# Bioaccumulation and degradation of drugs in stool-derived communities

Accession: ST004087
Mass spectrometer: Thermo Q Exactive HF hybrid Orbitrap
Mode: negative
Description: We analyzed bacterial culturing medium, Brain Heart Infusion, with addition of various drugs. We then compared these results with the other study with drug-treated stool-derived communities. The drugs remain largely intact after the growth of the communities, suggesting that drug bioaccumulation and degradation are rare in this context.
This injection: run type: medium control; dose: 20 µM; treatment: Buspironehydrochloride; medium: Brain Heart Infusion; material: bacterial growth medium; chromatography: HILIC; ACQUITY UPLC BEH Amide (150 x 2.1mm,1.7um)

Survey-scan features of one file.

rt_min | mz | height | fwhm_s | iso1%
2.90 | 133.027 | 2.9e5 | 2 | -
2.90 | 236.023 | 2.8e5 | 3 | -
2.90 | 400.232 | 2.2e5 | 2 | -
2.90 | 336.168 | 2.2e5 | 2 | -
2.90 | 420.235 | 1.8e5 | 2 | -
2.90 | 310.152 | 1.7e5 | 5 | -
2.90 | 469.134 | 1.6e5 | 2 | -
2.90 | 302.560 | 1.4e5 | 2 | -
2.90 | 518.212 | 1.3e5 | 5 | -
2.91 | 190.974 | 1.1e6 | 5 | -
2.91 | 483.294 | 9.9e5 | 2 | 20
2.91 | 373.066 | 3.4e5 | 2 | -
2.91 | 581.272 | 3.1e5 | 2 | -
2.91 | 355.103 | 2.8e5 | 2 | -
2.91 | 543.243 | 2.2e5 | 2 | -
2.91 | 370.150 | 2.2e5 | 2 | -
2.91 | 198.991 | 1.9e5 | 3 | -
2.91 | 89.043 | 1.7e5 | 3 | -
2.92 | 322.045 | 1.2e6 | 3 | -
2.92 | 196.950 | 1.1e6 | 2 | -
2.92 | 202.083 | 6.7e5 | 3 | -
2.92 | 342.143 | 6.5e5 | 2 | -
2.92 | 294.928 | 4.6e5 | 2 | -
2.92 | 308.162 | 4.5e5 | 3 | -
2.92 | 158.925 | 4.3e5 | 2 | -
2.92 | 488.878 | 3.9e5 | 2 | -
2.92 | 257.114 | 3.9e5 | 2 | -
2.92 | 178.940 | 3.8e5 | 2 | -
2.92 | 210.962 | 3.7e5 | 3 | -
2.92 | 420.022 | 3.5e5 | 2 | -
2.92 | 264.147 | 3.3e5 | 3 | -
2.92 | 401.108 | 3.2e5 | 2 | -
2.92 | 197.895 | 3.1e5 | 2 | -
2.92 | 376.136 | 3.0e5 | 2 | -
2.92 | 238.003 | 2.6e5 | 2 | -
2.92 | 204.015 | 2.5e5 | 2 | -
2.92 | 216.928 | 2.4e5 | 2 | -
2.92 | 314.906 | 2.1e5 | 2 | -
2.92 | 178.884 | 2.1e5 | 2 | -
2.92 | 272.089 | 2.1e5 | 3 | -
2.92 | 412.882 | 1.8e5 | 2 | -
2.92 | 332.110 | 1.7e5 | 4 | -
2.92 | 303.131 | 7.0e5 | 3 | -
2.92 | 443.632 | 4.3e5 | 3 | 54
2.92 | 301.188 | 3.6e5 | 4 | -
2.92 | 331.055 | 2.3e5 | 3 | -
2.92 | 277.033 | 2.1e5 | 3 | -
2.92 | 401.216 | 2.0e5 | 4 | -
2.92 | 192.017 | 1.5e5 | 3 | -
2.93 | 460.028 | 4.8e5 | 2 | -
2.93 | 406.076 | 3.3e5 | 2 | -
2.93 | 164.956 | 3.0e5 | 3 | -
2.93 | 358.066 | 2.4e5 | 3 | -
2.93 | 270.157 | 2.2e5 | 3 | -
2.93 | 412.113 | 2.1e5 | 4 | -
2.94 | 369.058 | 8.5e5 | 1 | -
2.94 | 300.049 | 5.7e5 | 2 | -
2.94 | 433.158 | 4.4e5 | 3 | -
2.94 | 330.071 | 3.4e5 | 2 | -
2.94 | 383.059 | 3.0e5 | 6 | -
2.94 | 297.083 | 2.1e5 | 2 | -
2.94 | 432.102 | 1.6e5 | 2 | -
2.94 | 479.146 | 1.4e5 | 2 | -
2.95 | 274.105 | 1.1e6 | 3 | -
2.95 | 543.170 | 6.4e5 | 2 | -
2.95 | 673.270 | 6.4e5 | 3 | -
2.95 | 362.121 | 6.1e5 | 3 | -
2.95 | 328.174 | 5.9e5 | 2 | -
2.95 | 444.246 | 5.6e5 | 3 | -
2.95 | 268.055 | 4.8e5 | 1 | -
2.95 | 673.317 | 3.1e5 | 2 | -
2.95 | 262.105 | 2.6e5 | 5 | -
2.95 | 404.131 | 2.5e5 | 2 | -
2.95 | 641.148 | 2.3e5 | 2 | -
2.95 | 248.078 | 1.7e5 | 3 | -
2.95 | 393.222 | 1.4e6 | 2 | -
2.95 | 308.099 | 1.2e6 | 3 | 15
2.95 | 309.132 | 1.2e6 | 2 | -
2.95 | 246.073 | 1.2e6 | 2 | -
2.95 | 188.067 | 1.0e6 | 2 | -
2.95 | 156.077 | 9.3e5 | 3 | -
2.95 | 259.105 | 8.6e5 | 2 | -
2.95 | 266.088 | 7.8e5 | 3 | -
2.95 | 619.305 | 7.0e5 | 2 | -
2.95 | 155.059 | 6.9e5 | 2 | -
2.95 | 180.148 | 6.3e5 | 2 | -
2.95 | 93.045 | 4.4e5 | 3 | -
2.95 | 379.136 | 3.6e5 | 3 | -
2.95 | 521.328 | 3.6e5 | 2 | -
2.95 | 420.174 | 3.5e5 | 2 | -
2.95 | 531.279 | 3.0e5 | 3 | -
2.95 | 351.141 | 2.8e5 | 2 | -
2.95 | 165.040 | 2.4e5 | 3 | -
2.95 | 132.059 | 2.2e5 | 3 | -
2.95 | 137.035 | 2.1e5 | 3 | -
2.95 | 307.115 | 1.8e5 | 2 | -
2.95 | 113.007 | 1.6e5 | 10 | -
2.95 | 135.029 | 1.4e5 | 3 | -
2.95 | 568.337 | 1.2e5 | 2 | -
2.96 | 292.115 | 8.9e5 | 2 | -
2.96 | 242.151 | 8.3e5 | 3 | 13
2.96 | 345.215 | 7.8e5 | 6 | -
2.96 | 239.115 | 6.3e5 | 2 | -
2.96 | 289.115 | 5.0e5 | 2 | -
2.96 | 195.051 | 5.0e5 | 3 | -
2.96 | 472.205 | 4.4e5 | 2 | -
2.96 | 376.101 | 4.4e5 | 2 | -
2.96 | 423.163 | 3.9e5 | 3 | 49
2.96 | 505.179 | 3.4e5 | 3 | -
2.96 | 372.225 | 2.9e5 | 3 | -
2.96 | 110.072 | 2.8e5 | 2 | -
2.96 | 430.231 | 2.8e5 | 3 | -
2.96 | 402.236 | 2.8e5 | 4 | -
2.96 | 416.215 | 1.8e5 | 2 | -
2.96 | 501.268 | 1.7e5 | 3 | -
2.96 | 473.273 | 1.6e5 | 3 | -
2.96 | 132.923 | 1.5e5 | 2 | -
2.96 | 108.056 | 1.2e5 | 3 | -
2.96 | 113.024 | 1.2e5 | 3 | -
2.96 | 112.982 | 1.2e5 | 7 | -
2.96 | 147.049 | 1.2e5 | 3 | -
2.97 | 373.209 | 1.2e6 | 3 | 18
2.97 | 243.062 | 1.2e6 | 3 | -
2.97 | 215.067 | 9.9e5 | 2 | -
2.97 | 211.083 | 9.9e5 | 2 | -
2.97 | 171.041 | 8.3e5 | 2 | -
2.97 | 287.173 | 8.1e5 | 2 | -
2.97 | 116.928 | 8.0e5 | 25 | -
2.97 | 290.099 | 7.6e5 | 3 | 11
2.97 | 320.110 | 5.8e5 | 3 | -
2.97 | 406.220 | 5.7e5 | 3 | 25
2.97 | 153.148 | 5.2e5 | 2 | -
2.97 | 325.162 | 4.9e5 | 2 | -
2.97 | 189.051 | 4.5e5 | 3 | -
2.97 | 119.034 | 4.4e5 | 3 | -
2.97 | 492.294 | 4.3e5 | 2 | -
2.97 | 460.242 | 4.2e5 | 3 | -
2.97 | 358.210 | 4.1e5 | 2 | -
2.97 | 162.040 | 4.0e5 | 3 | -
2.97 | 331.126 | 3.8e5 | 3 | -
2.97 | 280.104 | 3.6e5 | 4 | -
2.97 | 361.137 | 3.6e5 | 3 | -
2.97 | 236.077 | 3.4e5 | 4 | -
2.97 | 250.093 | 3.2e5 | 3 | -
2.97 | 367.136 | 3.1e5 | 3 | -
2.97 | 388.220 | 3.1e5 | 1 | -
2.97 | 516.280 | 3.1e5 | 2 | -
2.97 | 326.147 | 2.9e5 | 2 | -
2.97 | 146.095 | 2.8e5 | 2 | -
2.97 | 387.152 | 2.7e5 | 3 | -
2.97 | 391.147 | 2.6e5 | 3 | -
2.97 | 340.163 | 2.6e5 | 3 | -
2.97 | 276.084 | 2.6e5 | 2 | -
2.97 | 444.173 | 2.6e5 | 2 | -
2.97 | 305.018 | 2.4e5 | 2 | -
2.97 | 332.032 | 2.3e5 | 2 | -
2.97 | 432.247 | 2.1e5 | 1 | -
2.97 | 420.236 | 2.1e5 | 2 | -
2.97 | 206.067 | 2.1e5 | 4 | -
2.97 | 432.174 | 2.0e5 | 3 | -
2.97 | 425.179 | 1.9e5 | 1 | -
2.97 | 375.152 | 1.9e5 | 3 | -
2.97 | 479.200 | 1.7e5 | 2 | -
2.97 | 296.136 | 1.7e5 | 2 | -
2.97 | 349.137 | 1.4e5 | 2 | -
2.97 | 439.195 | 1.3e5 | 3 | -
2.97 | 814.794 | 1.2e5 | 3 | -
2.97 | 388.147 | 7.6e5 | 2 | 16
2.97 | 337.125 | 6.1e5 | 3 | -
2.97 | 460.224 | 5.7e5 | 2 | -
2.97 | 359.194 | 4.1e5 | 4 | -
2.97 | 382.174 | 3.7e5 | 3 | -
2.97 | 318.094 | 2.6e5 | 2 | -
2.97 | 390.116 | 2.3e5 | 2 | -
2.97 | 395.131 | 2.3e5 | 3 | -
2.97 | 485.201 | 2.2e5 | 4 | -
2.97 | 357.104 | 2.1e5 | 3 | -
2.97 | 377.132 | 1.6e5 | 3 | -
2.97 | 378.152 | 1.6e5 | 2 | -
2.97 | 403.147 | 1.4e5 | 2 | -
2.97 | 293.049 | 1.2e5 | 6 | -
2.98 | 283.105 | 1.4e6 | 2 | 10
2.98 | 244.141 | 1.4e6 | 3 | 13
2.98 | 491.163 | 1.1e6 | 3 | 22
2.98 | 294.083 | 9.9e5 | 4 | -
2.98 | 348.105 | 7.8e5 | 3 | -
2.98 | 497.102 | 4.7e5 | 2 | 18
2.98 | 365.120 | 3.5e5 | 3 | -
2.98 | 317.110 | 2.8e5 | 5 | -
2.98 | 314.112 | 2.2e5 | 2 | -
2.98 | 314.055 | 1.5e5 | 2 | -
2.98 | 418.158 | 1.3e5 | 4 | -
2.99 | 282.121 | 1.2e6 | 3 | 12
2.99 | 519.158 | 3.8e5 | 2 | -
2.99 | 532.238 | 3.0e5 | 2 | 24
2.99 | 462.185 | 2.7e5 | 4 | -
2.99 | 242.078 | 2.6e5 | 3 | -
2.99 | 306.094 | 1.7e5 | 2 | -
2.99 | 417.103 | 1.6e5 | 2 | -
2.99 | 312.132 | 1.6e5 | 3 | -
